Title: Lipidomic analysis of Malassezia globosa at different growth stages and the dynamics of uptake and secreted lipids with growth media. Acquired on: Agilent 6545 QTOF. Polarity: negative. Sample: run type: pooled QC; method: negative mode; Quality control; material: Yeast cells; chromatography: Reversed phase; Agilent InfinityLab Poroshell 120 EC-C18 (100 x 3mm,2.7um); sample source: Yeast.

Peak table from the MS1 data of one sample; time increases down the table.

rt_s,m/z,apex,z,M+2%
182,146.965,1.4e3,-,-
182,499.095,1.2e3,-,-
182,497.097,1.2e3,-,-
182,197.808,1.1e3,-,-
182,380.264,1.2e3,-,-
182,265.149,1.0e3,-,-
183,369.277,2.1e3,-,-
185,342.267,1.7e3,-,-
186,854.580,1.8e3,1,-
186,249.020,1.4e3,-,-
186,175.022,1.1e3,-,-
187,955.971,1.8e3,-,-
189,130.996,1.3e3,-,-
189,119.025,1.2e3,-,-
190,187.003,1.1e3,-,-
190,250.145,2.7e3,1,-
190,339.201,3.2e3,1,-
190,165.040,1.6e3,-,-
191,257.213,1.7e3,-,-
193,176.020,1.2e3,-,-
195,337.259,1.1e3,-,-
195,116.026,1.5e3,-,-
196,140.025,1.0e3,-,-
196,269.213,1.1e3,-,-
197,130.000,1.0e3,-,-
197,297.245,2.7e3,-,-
198,107.026,1.7e3,-,-
199,246.026,1.1e3,-,-
200,337.206,1.4e3,-,-
201,248.024,1.3e3,-,-
201,171.832,2.3e3,-,-
202,295.229,2.3e3,-,-
203,836.569,1.2e3,1,-
203,132.013,2.0e3,-,-
204,247.024,1.1e3,-,-
205,375.292,1.5e3,-,-
205,383.293,1.1e3,-,-
206,422.301,1.1e3,-,-
206,421.297,2.4e3,-,-
206,220.027,1.2e3,-,-
206,157.014,1.0e3,-,-
206,175.003,1.2e3,-,-
207,175.022,1.2e3,-,-
208,155.874,1.4e3,-,-
209,297.245,1.1e3,-,-
209,233.009,1.1e3,-,-
210,395.293,1.6e3,-,-
210,174.025,1.0e3,-,-
210,221.024,1.2e3,-,-
211,223.798,1.7e3,-,-
211,121.041,1.1e3,-,-
212,312.255,1.1e3,-,-
212,368.283,1.4e3,-,-
215,435.313,3.1e3,1,-
215,201.023,1.2e3,-,-
216,232.013,1.0e3,-,-
216,130.996,1.4e3,-,-
217,157.016,1.5e3,-,-
217,350.271,1.1e3,-,-
219,362.272,2.5e3,-,-
219,221.801,1.7e3,-,-
220,249.020,1.1e3,-,-
220,119.025,1.2e3,-,-
221,161.004,1.2e3,-,-
221,202.019,2.2e3,-,-
221,174.828,1.7e3,-,-
221,248.024,1.2e3,-,-
222,182.989,1.2e3,-,-
224,400.270,3.2e3,1,-
224,473.097,2.3e3,1,96
224,425.270,1.4e3,-,-
224,293.179,1.4e3,-,-
225,348.232,3.1e3,1,57
225,356.263,3.0e3,-,-
225,338.252,2.8e3,1,-
225,311.170,2.3e3,1,-
225,397.234,2.2e3,1,-
225,426.266,2.1e3,-,-
225,426.249,2.5e3,-,-
225,647.501,1.6e3,1,-
225,399.274,1.5e3,-,-
225,565.302,1.3e3,1,-
225,380.243,2.2e3,-,-
225,107.025,1.7e3,-,-
225,268.265,1.5e3,-,-
225,313.293,1.2e3,-,-
225,495.314,1.0e3,-,-
226,451.308,2.7e3,-,-
226,139.007,1.3e3,-,-
226,421.228,1.2e3,-,-
226,593.314,1.2e3,1,32
229,176.020,1.4e3,-,-
230,221.025,1.1e3,-,-
232,116.025,1.3e3,-,-
232,295.229,1.7e3,-,-
232,174.828,1.6e3,-,-
232,146.965,1.3e3,-,-
234,171.831,1.9e3,-,-
236,168.836,2.9e3,-,-
236,221.024,1.1e3,-,-
237,246.027,1.1e3,-,-
238,157.872,1.3e3,-,-
240,879.611,1.9e3,1,-
241,284.269,1.1e3,-,-
242,299.261,1.5e3,-,-
242,220.028,1.1e3,-,-
243,473.284,2.2e3,1,-
243,132.013,1.5e3,-,-
244,130.997,1.9e3,-,-
246,387.237,1.9e3,-,-
246,386.241,1.1e3,-,-
246,385.240,2.1e3,-,-
246,297.226,1.6e3,-,-
246,384.244,1.5e3,-,-
246,225.223,1.0e3,-,-
247,343.232,1.6e3,-,-
247,425.259,1.1e3,-,-
250,219.029,1.1e3,-,-
251,138.860,1.1e3,-,-
251,248.024,1.1e3,-,-
252,201.023,1.6e3,-,-
253,119.025,1.3e3,-,-
253,315.255,1.9e3,1,-
254,221.800,1.3e3,-,-
254,406.259,1.6e3,-,-
254,699.532,1.1e3,1,-
255,677.550,3.1e3,1,-
255,501.110,2.3e3,1,29
255,499.114,1.6e3,1,-
255,452.282,1.5e3,-,-
255,452.265,1.4e3,-,-
255,423.249,1.4e3,1,-
255,382.279,2.0e3,1,-
255,425.289,1.1e3,-,-
255,426.286,2.4e3,1,-
255,364.268,2.1e3,-,-
255,401.267,1.8e3,1,-
255,374.248,1.5e3,-,-
256,249.020,1.9e3,-,-
256,269.213,1.4e3,-,-
256,113.002,1.0e3,-,-
257,396.231,1.1e3,-,-
262,403.308,2.0e3,-,-
262,284.269,1.0e3,-,-
264,447.335,1.0e3,-,-
264,248.025,1.0e3,-,-
265,327.275,1.5e3,-,-
266,129.021,1.2e3,-,-
267,233.010,1.5e3,-,-
267,272.232,1.1e3,-,-
268,104.021,1.1e3,-,-
268,186.008,1.2e3,-,-
269,163.908,1.1e3,-,-
270,219.029,1.5e3,-,-
270,121.041,1.3e3,-,-
271,172.830,3.0e3,-,-
272,218.032,1.3e3,-,-
273,104.997,1.1e3,-,-
273,114.936,1.1e3,-,-
273,107.025,1.4e3,-,-
276,203.034,1.0e3,-,-
276,369.245,1.1e3,-,-
281,146.966,1.5e3,-,-
281,411.255,1.2e3,-,-
282,129.021,1.1e3,-,-
288,225.795,1.4e3,-,-
290,284.269,1.2e3,-,-
291,107.025,1.7e3,-,-
297,339.328,1.2e3,-,-
297,838.585,2.0e3,-,-
298,839.588,1.2e3,-,-
299,352.287,2.9e3,1,-
299,177.017,1.3e3,-,-
300,414.303,1.4e3,-,-
303,119.025,1.4e3,-,-
303,109.041,1.4e3,-,-
304,298.248,1.2e3,-,-
304,116.025,1.4e3,-,-
304,155.874,1.3e3,-,-
305,223.028,1.2e3,-,-
305,1163.715,1.0e3,-,-
306,239.060,1.1e3,-,-
307,121.041,1.0e3,-,-
309,838.585,1.4e3,1,-
310,130.997,2.2e3,-,-
310,175.004,1.4e3,-,-
311,220.027,1.4e3,-,-
312,175.021,1.8e3,-,-
312,233.009,1.6e3,-,-
313,247.024,1.1e3,-,-
314,160.008,1.2e3,-,-
315,201.023,1.3e3,-,-
317,191.016,1.1e3,-,-
317,302.221,1.1e3,-,-
318,799.565,1.0e3,-,-
318,161.005,1.3e3,-,-
320,129.021,1.2e3,-,-
320,352.287,1.0e3,-,-
320,107.025,1.5e3,-,-
320,186.007,1.1e3,-,-
